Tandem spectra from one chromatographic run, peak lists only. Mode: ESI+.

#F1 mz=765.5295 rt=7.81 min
182.1558, 2
226.9461, 3
288.2320, 2
313.2754, 2
329.2093, 2
329.9464, 2
339.1896, 2
362.9110, 2
369.3168, 3
384.2479, 2
400.3069, 2
466.2262, 2
483.2423, 2
492.8761, 3
496.8965, 3
508.1981, 2
517.4106, 2
553.2046, 2
580.9196, 2
610.7966, 2
616.1207, 2
630.7216, 2
640.6921, 2
672.4677, 2
717.3091, 2
754.6014, 2
762.5720, 3
765.5317, 100

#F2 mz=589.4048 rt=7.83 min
106.0806, 11
141.0745, 10
249.1405, 9
256.9099, 11
264.2673, 12
265.1967, 8
279.1923, 19
281.1496, 9
287.2023, 8
307.2204, 15
317.2176, 10
329.2064, 11
330.2032, 8
334.2050, 9
373.2707, 9
396.2634, 13
445.8345, 14
490.1052, 10
503.2077, 12
534.2514, 8
537.6381, 9
539.2545, 8
566.2906, 8
579.3090, 8
583.5948, 11
586.4158, 8
587.3882, 8
589.4067, 100

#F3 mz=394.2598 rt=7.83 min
100.9916, 6
105.0663, 6
118.0892, 8
155.0123, 9
177.1089, 7
189.1386, 6
193.1008, 7
234.2316, 8
239.2388, 6
262.2264, 7
307.1199, 8
329.2055, 12
330.6700, 7
335.1950, 6
354.2240, 7
357.7728, 6
365.2505, 7
365.2847, 7
370.8367, 5
377.7059, 6
385.2005, 7
390.2443, 5
391.1059, 5
391.2161, 7
391.2555, 8
392.1638, 6
392.7490, 11
394.2606, 100

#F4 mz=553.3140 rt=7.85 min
149.1438, 5
275.2026, 7
276.2039, 5
301.1979, 5
313.1589, 5
363.4456, 6
400.7607, 5
421.2271, 7
424.2173, 5
437.2450, 7
459.6695, 5
463.2127, 10
479.2801, 5
489.2635, 5
495.2805, 5
498.9258, 5
522.2616, 6
523.2678, 5
524.3042, 11
525.2762, 14
527.9761, 5
533.2682, 11
534.2839, 6
535.3091, 10
536.5277, 6
550.0068, 7
551.2628, 100
553.3140, 83

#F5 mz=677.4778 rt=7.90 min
133.0869, 2
186.0526, 1
211.2130, 1
250.0872, 1
263.2490, 1
273.1806, 2
292.2397, 1
293.1080, 1
308.2195, 1
329.2073, 1
334.1098, 1
362.2590, 1
370.2771, 1
446.2083, 1
451.2301, 1
481.2856, 1
543.1483, 1
560.2345, 1
561.7949, 1
573.7555, 1
591.4194, 1
610.2062, 1
618.0388, 1
630.4008, 1
643.8141, 2
662.4099, 1
674.6370, 1
677.4801, 100

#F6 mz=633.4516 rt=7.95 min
285.1212, 1
362.9182, 1
373.2739, 1
416.2880, 1
437.2284, 1
514.1057, 1
518.2098, 1
529.0052, 1
532.1089, 1
533.3140, 1
537.6511, 1
539.4109, 1
539.9380, 1
586.6463, 1
609.3603, 1
614.4698, 1
619.8604, 1
630.2327, 1
630.4311, 1
630.5030, 1
631.2639, 1
631.3120, 1
631.3927, 1
631.4480, 1
631.5179, 1
631.6615, 1
631.7452, 1
633.4547, 100

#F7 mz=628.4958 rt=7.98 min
133.0878, 17
242.1226, 17
247.0375, 15
247.1313, 17
260.1551, 19
264.1414, 15
310.2534, 19
325.2097, 16
329.2891, 18
331.0938, 16
331.1662, 17
332.2574, 16
345.1135, 16
387.2191, 18
397.2328, 18
415.2524, 61
422.3166, 18
459.2265, 16
480.2547, 16
491.2166, 27
496.3603, 15
520.2627, 23
533.2861, 16
544.2303, 15
580.2391, 17
625.2686, 20
626.4329, 19
628.4949, 100

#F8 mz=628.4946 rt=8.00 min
135.0828, 22
162.9417, 16
186.9251, 17
208.1265, 20
237.1557, 18
288.9175, 20
303.1876, 19
316.0964, 17
367.7118, 23
401.2870, 17
415.1360, 23
415.2538, 50
416.2461, 35
423.2001, 17
491.3043, 17
500.2517, 17
503.5335, 22
534.2278, 18
542.1932, 17
550.0632, 20
559.3493, 24
607.4905, 20
613.4754, 20
617.1881, 16
621.9689, 29
626.2202, 21
626.3004, 24
628.4976, 100

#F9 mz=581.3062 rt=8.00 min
133.0916, 9
188.0452, 8
229.1359, 9
260.0970, 8
261.0480, 9
261.0963, 11
284.9804, 11
340.2020, 9
371.2303, 20
410.2516, 11
421.2368, 19
435.2054, 9
435.2387, 13
437.2816, 8
479.2428, 13
493.2628, 12
494.2604, 10
508.2453, 11
510.2731, 8
518.1940, 10
527.2573, 13
537.2687, 10
544.2347, 11
553.2792, 13
555.2553, 12
563.5372, 8
568.3525, 8
581.3102, 100

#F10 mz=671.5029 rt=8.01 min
147.1091, 9
171.1836, 9
245.2043, 12
315.2229, 9
335.0163, 9
352.0994, 9
369.2438, 8
396.8657, 9
466.4281, 8
466.6946, 10
479.2123, 10
509.4799, 11
510.4529, 9
515.2036, 8
522.3798, 9
530.2655, 8
534.1132, 9
543.8397, 10
561.6818, 9
567.2428, 8
599.9545, 9
602.7365, 10
629.3120, 10
635.4031, 8
669.3527, 9
669.3898, 13
669.4308, 15
671.5071, 100

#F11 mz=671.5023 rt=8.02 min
167.1168, 5
187.1318, 6
239.1273, 5
329.2451, 5
333.2043, 5
366.3197, 8
372.1712, 5
375.0565, 5
416.3124, 6
425.6682, 5
437.2853, 5
457.3679, 6
474.4311, 5
494.2154, 5
509.4545, 7
510.4519, 9
515.2979, 6
520.8838, 5
545.5673, 6
607.2692, 6
607.7745, 6
609.4686, 5
630.4503, 5
643.3541, 5
644.5309, 6
669.0031, 5
669.4156, 8
671.5037, 100

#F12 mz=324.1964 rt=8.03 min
95.0851, 11
124.1229, 10
136.0189, 9
136.0374, 10
143.0647, 7
151.0481, 8
154.0261, 7
161.0644, 10
162.0333, 7
180.0453, 24
181.0130, 9
214.0134, 14
214.1620, 7
218.1004, 16
220.1096, 8
222.0841, 7
238.1250, 7
240.1071, 11
246.1181, 8
285.2826, 7
288.1789, 21
290.1677, 7
294.2817, 7
301.2185, 11
306.1892, 29
307.1926, 13
322.1834, 7
324.1999, 100

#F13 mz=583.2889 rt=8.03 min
132.0785, 5
177.1155, 5
235.1246, 5
288.0864, 5
313.2856, 5
325.2629, 5
325.3670, 5
371.2256, 22
379.9135, 5
416.1455, 5
421.2387, 14
424.2226, 10
445.6784, 6
449.3288, 5
460.2712, 5
467.2103, 6
476.9706, 7
481.2360, 7
508.2649, 5
527.2993, 5
553.2769, 15
555.2571, 6
555.2939, 5
556.2579, 6
557.2607, 5
567.4500, 8
581.3109, 43
583.2925, 100

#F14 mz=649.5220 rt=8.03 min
111.0427, 10
144.1475, 16
151.1544, 10
160.1236, 9
178.1007, 9
226.9605, 11
239.2381, 11
251.0826, 9
276.1789, 10
307.1474, 9
375.8973, 11
407.8400, 10
416.4390, 17
433.4382, 39
451.4512, 20
452.4648, 10
469.4542, 20
470.4669, 10
487.4715, 100
488.4694, 33
489.4690, 13
520.2480, 12
521.2427, 9
522.2202, 10
533.6850, 9
605.3918, 16
606.7642, 10
647.4408, 19

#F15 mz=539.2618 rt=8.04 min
134.9948, 6
273.1705, 6
304.1758, 8
327.1954, 13
377.1447, 7
388.1588, 8
407.1855, 6
408.2220, 7
409.2358, 12
410.2391, 7
429.2122, 6
433.2160, 6
435.1942, 6
437.2256, 15
446.4014, 6
449.1892, 8
449.2241, 9
452.2065, 6
481.7248, 7
491.2509, 9
493.2618, 11
509.2466, 21
510.2527, 13
522.2673, 8
528.7445, 7
531.7786, 8
537.2478, 100
539.2604, 12

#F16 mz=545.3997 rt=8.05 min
116.0822, 1
156.0998, 1
164.9630, 1
210.0753, 1
231.1049, 1
339.2268, 1
343.2417, 1
344.2528, 1
350.1812, 1
387.3721, 1
435.7729, 1
441.2996, 1
467.3923, 1
491.0802, 1
500.2794, 1
507.5172, 1
518.1814, 1
536.2368, 1
540.2865, 1
540.5826, 1
543.3392, 1
545.4032, 100

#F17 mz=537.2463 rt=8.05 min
214.1480, 4
327.2039, 9
409.2394, 5
422.2842, 5
424.2538, 4
434.9589, 4
435.2261, 7
437.2332, 6
449.1971, 5
450.1894, 5
463.1892, 7
463.2382, 6
464.2191, 5
465.2595, 5
466.7041, 4
467.1913, 7
481.2567, 6
482.2740, 4
484.8152, 4
493.2552, 5
508.2274, 5
509.2535, 23
510.2611, 8
511.2705, 5
519.2357, 5
522.4263, 4
535.3110, 5
537.2498, 100

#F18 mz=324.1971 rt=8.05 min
113.0402, 7
125.0452, 7
127.0092, 7
128.0139, 7
138.0065, 8
167.0478, 8
168.0473, 8
189.1115, 7
194.0653, 9
208.0833, 17
212.0850, 7
218.1042, 8
232.1136, 7
234.1010, 7
235.1711, 7
241.8720, 8
245.1144, 7
259.1483, 10
282.1495, 15
286.3130, 8
288.1731, 15
289.1783, 14
294.2785, 7
306.1878, 48
307.1866, 15
322.2806, 7
322.3509, 12
324.1988, 100

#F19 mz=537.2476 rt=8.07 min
177.1136, 4
221.1404, 4
275.2710, 5
297.2156, 4
313.2819, 4
327.2019, 18
372.1918, 5
394.1989, 4
408.1970, 4
408.2304, 6
409.2362, 9
410.2487, 5
421.1964, 8
422.2572, 4
436.2221, 7
437.2303, 14
449.1988, 7
463.2043, 5
465.2617, 4
467.2046, 10
480.2599, 5
481.2562, 4
491.2339, 5
509.2543, 15
510.2574, 7
511.2589, 5
535.2455, 4
537.2492, 100

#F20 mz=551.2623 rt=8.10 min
163.0614, 3
192.0844, 3
257.0984, 3
266.0436, 3
275.1992, 9
436.2189, 3
436.2592, 3
456.1225, 3
460.2380, 4
461.2283, 3
463.2148, 3
507.1793, 3
521.2462, 3
522.2572, 3
523.2806, 6
524.2335, 3
524.2723, 4
533.2510, 10
534.2595, 5
541.7444, 3
547.4018, 5
548.4067, 11
548.8414, 3
549.2491, 13
549.3152, 4
549.3997, 5
549.4866, 5
551.2656, 100

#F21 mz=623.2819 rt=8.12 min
194.0784, 8
216.9295, 9
378.1432, 8
379.1889, 12
448.9120, 9
459.6572, 10
474.2388, 10
479.2344, 9
485.9371, 11
497.1319, 8
509.2578, 10
519.4048, 9
533.2216, 10
543.2368, 12
546.2796, 8
547.2430, 11
552.2809, 18
554.7227, 9
561.2469, 51
562.2510, 30
563.2548, 21
565.0552, 8
583.3257, 9
599.2872, 10
604.5120, 8
617.7622, 10
619.4272, 10
623.2834, 100

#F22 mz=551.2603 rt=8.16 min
171.1056, 5
189.1615, 4
207.1741, 5
275.2002, 5
277.2159, 15
278.2209, 3
288.9188, 4
295.2238, 13
296.2289, 6
371.2224, 4
384.2564, 3
394.2932, 3
416.3079, 4
445.0117, 3
461.1952, 3
481.2674, 3
483.3846, 3
523.2317, 3
532.3722, 3
533.2725, 7
548.4011, 4
548.4410, 6
549.2495, 90
549.3495, 4
549.4188, 5
549.4260, 4
549.4921, 15
551.2654, 100

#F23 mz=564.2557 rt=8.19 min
226.9478, 38
307.2154, 35
421.2443, 30
430.9161, 28
435.2152, 37
450.2421, 46
451.2431, 30
466.2389, 36
476.2184, 37
477.2643, 43
491.2263, 29
495.2731, 73
498.1971, 28
502.2540, 42
509.2444, 34
521.2518, 41
521.3005, 29
522.2728, 28
523.2672, 93
524.2393, 35
538.2607, 46
539.2523, 34
540.2677, 42
549.2466, 100
549.4789, 29
550.2539, 28
562.3707, 33
564.2563, 84

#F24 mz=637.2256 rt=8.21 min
153.1247, 9
178.0555, 10
224.1617, 10
226.9506, 13
307.2255, 10
417.2755, 9
419.2170, 10
441.1604, 10
471.7557, 9
479.2685, 10
486.2084, 10
487.2131, 10
501.2235, 10
505.1875, 20
506.2216, 13
513.1857, 9
515.2115, 12
516.2220, 11
534.2162, 10
535.2219, 12
550.2166, 21
564.2456, 14
620.2866, 28
621.2808, 9
633.4501, 23
634.4550, 14
635.4559, 13
637.2268, 100

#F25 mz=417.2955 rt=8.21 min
126.0596, 8
126.9708, 7
157.0433, 6
183.0377, 7
216.9262, 10
258.8881, 6
266.1599, 6
293.1862, 7
295.1901, 6
307.2556, 6
321.2443, 6
322.6764, 7
331.2090, 6
336.2704, 8
345.2385, 7
352.6894, 7
367.2917, 6
369.1823, 6
397.2897, 7
401.6935, 6
404.7549, 6
414.2115, 7
414.3347, 6
414.8234, 10
415.2592, 7
415.3221, 7
415.3992, 6
417.2970, 100

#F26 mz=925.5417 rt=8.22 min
236.0992, 9
248.9646, 9
286.2415, 9
314.2269, 9
371.1659, 10
383.2610, 9
403.1388, 10
438.1098, 9
494.2596, 11
504.1317, 9
511.6583, 13
532.0311, 9
539.1845, 10
551.2256, 11
553.4147, 10
617.2518, 11
622.2612, 9
631.3325, 11
643.1522, 10
697.7428, 11
699.3420, 12
708.3237, 9
840.4724, 10
857.6680, 9
910.2933, 9
922.0138, 38
923.0128, 15
925.5462, 100

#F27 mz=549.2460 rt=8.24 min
70.9446, 14
136.1189, 12
192.1147, 13
195.0473, 10
231.1440, 9
251.8753, 11
259.0871, 9
264.1898, 10
275.0823, 11
315.9126, 11
369.2402, 15
384.2539, 9
428.8160, 10
461.2332, 14
483.3870, 10
488.3445, 10
511.1865, 12
513.2817, 10
522.2521, 10
523.2841, 11
533.2439, 10
533.2938, 16
535.2688, 15
546.4023, 34
546.4983, 10
547.3995, 15
547.4564, 10
549.2476, 100

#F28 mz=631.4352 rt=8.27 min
126.9775, 44
147.0679, 48
154.1633, 41
226.9506, 47
288.9154, 45
302.2245, 41
321.1087, 58
376.8355, 41
391.1880, 42
482.2665, 41
492.4470, 41
496.2661, 40
499.2059, 39
528.7398, 39
538.2275, 40
539.2630, 46
541.7710, 41
568.2665, 42
572.2329, 50
581.2141, 51
610.4761, 39
611.1895, 46
615.4778, 39
622.2336, 42
627.3954, 41
628.3909, 41
629.1527, 41
631.4324, 100

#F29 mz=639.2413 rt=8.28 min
144.0998, 6
339.1931, 6
428.2347, 5
449.2405, 6
481.2419, 6
485.2656, 5
491.2372, 7
494.2366, 9
503.2386, 7
507.2024, 6
508.2445, 8
509.2462, 7
517.2474, 10
537.2548, 6
538.2098, 7
549.2277, 6
552.2363, 38
552.7925, 6
553.2373, 17
554.2401, 7
579.2202, 9
580.2339, 9
595.2531, 8
611.2588, 8
621.2321, 7
637.2260, 16
637.4334, 7
639.2449, 100

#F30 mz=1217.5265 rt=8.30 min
282.1181, 3
392.1691, 4
422.1647, 3
469.2089, 4
550.2636, 3
559.2268, 3
571.5740, 3
591.2546, 6
592.2777, 6
609.2700, 100
610.2729, 49
610.3755, 4
611.2761, 10
612.2770, 7
623.2657, 3
631.2434, 3
635.3928, 3
653.2416, 3
682.4553, 4
696.8182, 3
752.5248, 4
817.4029, 5
894.5810, 3
929.6417, 3
951.8254, 3
989.5007, 3
1133.5464, 3
1158.0085, 3

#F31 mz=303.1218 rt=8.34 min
187.0694, 9
206.0785, 8
207.0912, 7
208.0962, 8
209.1022, 9
220.9286, 7
229.0849, 8
231.0954, 7
234.0944, 9
235.0831, 9
235.1279, 8
237.1008, 14
238.1079, 8
244.1030, 22
246.0996, 8
250.1071, 14
251.1169, 100
252.1181, 18
259.1125, 7
264.0873, 7
264.1162, 9
272.1323, 8
273.1107, 8
277.2121, 9
289.1220, 18
301.2257, 8

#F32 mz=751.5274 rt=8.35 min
137.1355, 6
174.0259, 6
241.1447, 6
267.1580, 6
272.0962, 6
313.2824, 11
355.0260, 7
370.2594, 7
384.9231, 6
397.3535, 7
443.4212, 8
469.2785, 23
523.3218, 7
538.2473, 6
588.2727, 7
615.5081, 8
623.6826, 8
636.4064, 7
652.5654, 7
663.1613, 8
685.5162, 9
702.1561, 6
737.5096, 8
745.2755, 8
749.4570, 11
749.5037, 9
749.8957, 8
751.5289, 100

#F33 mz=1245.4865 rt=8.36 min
536.2374, 2
537.2390, 2
623.2496, 100
624.2530, 36
625.2537, 12
626.2596, 2
1245.4777, 2

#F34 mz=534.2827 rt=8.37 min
134.0991, 8
135.0573, 11
171.1002, 12
215.0076, 9
253.1591, 8
257.0597, 9
262.9229, 10
387.1990, 8
387.3792, 8
406.2173, 14
433.2470, 10
445.1957, 9
447.0285, 10
447.2083, 14
448.2185, 14
448.2750, 15
458.2242, 9
461.2306, 10
462.2426, 13
480.2148, 8
506.2877, 22
507.2893, 20
508.4312, 9
518.2792, 11
518.4975, 8
526.2307, 8
532.3893, 9
534.2829, 100

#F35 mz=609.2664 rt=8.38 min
221.2098, 3
421.2307, 3
461.2307, 3
475.2120, 5
476.2125, 7
489.2215, 3
502.2332, 3
503.2410, 3
516.2488, 3
519.2357, 3
521.2297, 3
522.2741, 3
523.2674, 3
531.2404, 3
547.2307, 5
548.2381, 8
550.2479, 6
551.2537, 7
560.2380, 4
563.2775, 3
564.2740, 4
577.2388, 3
577.4579, 3
588.3018, 3
591.2558, 5
607.2531, 59
607.3803, 3
609.2677, 100

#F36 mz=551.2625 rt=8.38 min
178.0584, 5
189.1687, 5
228.1970, 5
237.1312, 7
266.2122, 5
323.9616, 5
338.1384, 6
338.1640, 5
422.2093, 5
435.2060, 5
450.1989, 5
460.2251, 9
461.2329, 7
463.2081, 8
476.2187, 8
477.2260, 7
489.2683, 5
496.2798, 5
506.2528, 5
508.2598, 5
519.2413, 6
522.3845, 5
523.2667, 8
533.2554, 19
534.2551, 11
549.2545, 12
549.4919, 6
551.2648, 100

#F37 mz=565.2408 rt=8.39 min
110.9715, 10
151.1486, 8
198.9666, 9
260.2384, 9
285.2395, 12
313.2719, 12
339.2899, 12
406.2062, 9
419.2168, 12
449.2316, 11
462.2466, 8
492.2516, 14
493.2591, 37
521.2584, 31
522.2474, 13
523.2471, 10
524.2615, 9
536.2299, 11
537.2439, 33
538.2493, 12
539.2464, 8
547.2319, 10
548.2333, 16
549.4860, 12
561.3943, 10
562.3717, 10
563.2699, 14
565.2430, 100

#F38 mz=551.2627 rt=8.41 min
149.1365, 4
318.2549, 4
449.2404, 5
458.2182, 4
460.2188, 5
461.2307, 7
463.2077, 4
464.2111, 5
475.2531, 5
476.2133, 5
477.2245, 7
478.2326, 5
484.1481, 4
487.2443, 5
488.1459, 4
494.2658, 4
495.2718, 5
505.2598, 4
507.2371, 5
522.2350, 6
523.2689, 7
533.2543, 23
534.2570, 12
536.2908, 4
548.3907, 4
549.2473, 17
549.3115, 5
551.2620, 100

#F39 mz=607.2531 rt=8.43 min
420.2200, 13
445.2456, 14
475.2108, 20
476.2171, 15
486.2366, 16
487.2137, 21
488.2141, 16
490.2382, 15
494.2614, 13
500.2210, 33
501.2230, 28
502.2236, 19
503.2518, 19
516.2545, 14
528.2151, 15
529.2227, 42
531.2356, 20
545.2151, 19
547.2261, 22
548.2340, 45
549.2396, 13
550.2412, 15
559.2380, 20
591.2556, 14
604.4153, 23
605.2394, 100
605.3456, 12
607.2532, 67

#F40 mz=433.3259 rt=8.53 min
108.0535, 4
125.1274, 4
140.1140, 4
156.9961, 5
159.0879, 4
203.0951, 4
212.9784, 4
226.9496, 19
227.9617, 5
239.2292, 4
251.1145, 5
256.1385, 4
303.1253, 4
317.1519, 5
324.7467, 4
359.6765, 4
368.2044, 4
401.2434, 5
409.2782, 6
413.2647, 6
413.6815, 5
421.2372, 4
422.2836, 5
430.7819, 5
431.2738, 5
431.3147, 6
431.4247, 4
433.3293, 100

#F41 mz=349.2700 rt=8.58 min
114.1281, 6
123.1139, 6
169.1480, 6
213.7865, 8
216.1882, 6
216.9234, 6
217.0934, 10
253.2572, 7
279.1882, 10
280.1724, 6
282.9209, 5
294.0935, 8
300.2143, 6
303.0973, 7
311.1721, 6
312.1109, 8
315.7495, 6
320.0897, 6
321.1021, 7
324.1297, 6
324.8863, 8
325.6508, 5
327.1143, 7
331.2382, 6
331.6911, 7
333.2776, 6
347.1790, 11
349.2697, 100

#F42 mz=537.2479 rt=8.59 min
105.0690, 10
142.9338, 8
200.1389, 7
250.2623, 11
262.0909, 11
298.3068, 8
313.2787, 9
322.3441, 9
326.8696, 7
356.2344, 8
387.1989, 10
423.2081, 10
434.2504, 16
449.1772, 13
477.2177, 8
478.2412, 10
479.2352, 13
479.3602, 8
488.4846, 9
490.2634, 8
494.1802, 9
494.2554, 20
501.2329, 13
521.1656, 9
522.2385, 9
534.4813, 7
535.3077, 8
537.2481, 100

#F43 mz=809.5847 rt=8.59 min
215.1389, 8
234.0760, 7
284.2549, 7
296.2033, 7
301.1737, 6
342.6585, 10
363.3014, 6
384.7823, 9
429.1948, 7
467.2708, 8
477.1143, 7
494.5740, 7
503.2296, 7
511.2849, 7
529.3032, 8
544.4802, 6
552.2543, 9
553.2630, 7
582.3304, 7
683.2040, 12
760.0563, 7
765.3165, 6
774.9937, 8
782.5363, 6
790.0092, 8
805.5004, 7
807.5432, 10
809.5892, 100

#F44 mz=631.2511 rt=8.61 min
105.0723, 4
186.1313, 5
226.9525, 9
319.2205, 4
349.2704, 4
355.2172, 4
424.8912, 6
430.9174, 5
432.2516, 4
502.2435, 5
504.7579, 5
537.2250, 14
538.2333, 9
539.9801, 4
548.2300, 4
554.2629, 6
555.2382, 6
572.2405, 6
581.2125, 4
582.6813, 5
586.2424, 4
615.4360, 4
627.4793, 37
628.4071, 5
628.4872, 25
629.4040, 6
629.4810, 8
631.2515, 100

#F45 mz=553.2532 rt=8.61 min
163.1501, 7
197.1542, 8
205.1652, 10
227.2324, 8
252.2606, 7
263.2522, 7
274.1486, 7
331.2636, 10
340.1358, 7
344.1376, 9
373.6551, 10
405.2920, 9
419.1766, 13
450.2114, 9
453.8251, 7
461.2884, 7
478.2019, 7
499.2994, 8
505.8809, 8
534.2189, 8
536.2680, 7
545.7908, 7
549.2371, 7
551.2599, 20
551.3989, 8
551.4592, 24
553.2575, 100

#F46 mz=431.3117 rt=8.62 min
69.9073, 6
158.9673, 6
161.0115, 6
215.0339, 6
221.0765, 6
226.9462, 19
237.1250, 8
251.1207, 9
276.1328, 7
283.3162, 9
285.2189, 7
288.1001, 8
295.3032, 7
299.1945, 8
311.2912, 6
328.1411, 8
340.2239, 6
370.2503, 6
372.1408, 5
375.6777, 7
403.3509, 7
405.2479, 8
414.3779, 7
416.3615, 7
417.7922, 6
428.4201, 9
429.2155, 6
431.3137, 100

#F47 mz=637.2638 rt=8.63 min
362.9342, 1
430.9054, 1
446.2474, 1
474.2462, 1
477.2271, 3
478.2312, 2
479.2356, 1
491.2062, 9
492.2109, 5
493.2133, 1
493.2499, 1
494.2659, 1
501.2261, 2
502.2308, 1
503.2298, 1
519.2360, 1
521.2191, 1
536.2394, 12
537.2399, 5
538.2454, 1
545.2134, 1
547.2318, 1
563.2271, 3
564.2328, 2
565.2430, 1
593.2744, 1
633.4387, 1
637.2654, 100

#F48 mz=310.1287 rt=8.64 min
214.0953, 9
222.0910, 8
224.1053, 8
231.1435, 6
235.0834, 6
235.1429, 8
236.0898, 14
237.1045, 10
238.1157, 13
242.1088, 18
243.1047, 6
243.9570, 6
244.1156, 9
250.1057, 8
251.1161, 100
252.1106, 13
252.1433, 6
259.1099, 6
265.1218, 7
269.0674, 6
272.1319, 6
273.1089, 29
274.1088, 6
287.1201, 7
289.1311, 7
292.2531, 6
303.1223, 8
310.1328, 7

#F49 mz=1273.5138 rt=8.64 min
133.0845, 5
250.1499, 6
255.1515, 5
502.2425, 5
536.2411, 7
543.1848, 6
565.2434, 5
619.2609, 5
623.2444, 8
637.2637, 100
637.4056, 6
637.9191, 5
638.2681, 74
638.3456, 6
638.3809, 6
639.2717, 26
641.2757, 5
671.4091, 6
703.2368, 5
751.5144, 5
803.4580, 5
894.1694, 6
895.2113, 5
1029.5660, 5
1038.2440, 6
1064.4968, 5
1089.6183, 5
1140.5520, 6

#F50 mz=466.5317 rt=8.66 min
95.0860, 4
135.0527, 5
149.9982, 4
155.0097, 4
167.0809, 5
183.0378, 4
185.0954, 4
190.1333, 5
209.1873, 4
213.0421, 4
230.0587, 6
288.1372, 5
292.2703, 5
313.1132, 5
317.2402, 4
321.6870, 4
357.2156, 5
359.1857, 4
401.0796, 6
406.2982, 5
424.1504, 5
429.2031, 5
429.7764, 4
438.2517, 5
454.3297, 4
463.2935, 9
464.3693, 8
466.5331, 100

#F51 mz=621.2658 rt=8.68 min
97.1034, 7
121.0709, 7
159.1205, 7
200.0939, 7
213.2079, 6
233.8174, 7
275.2042, 7
309.2302, 7
396.9410, 8
434.1407, 7
459.4351, 7
474.2414, 9
477.2310, 7
485.6736, 8
492.2211, 8
502.2380, 9
503.2382, 12
519.2545, 7
547.2347, 12
548.2411, 22
549.2509, 12
551.2589, 9
555.3412, 7
603.8169, 7
607.5616, 7
611.4380, 7
619.2219, 7
621.2702, 100

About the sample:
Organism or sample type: Cyanobacteria
Mass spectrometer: maXis
Preparation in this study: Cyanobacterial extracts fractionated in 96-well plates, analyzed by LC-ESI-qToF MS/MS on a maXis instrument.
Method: LC-ESI-qToF MS/MS, maXis
Dataset: Cyanobacteria
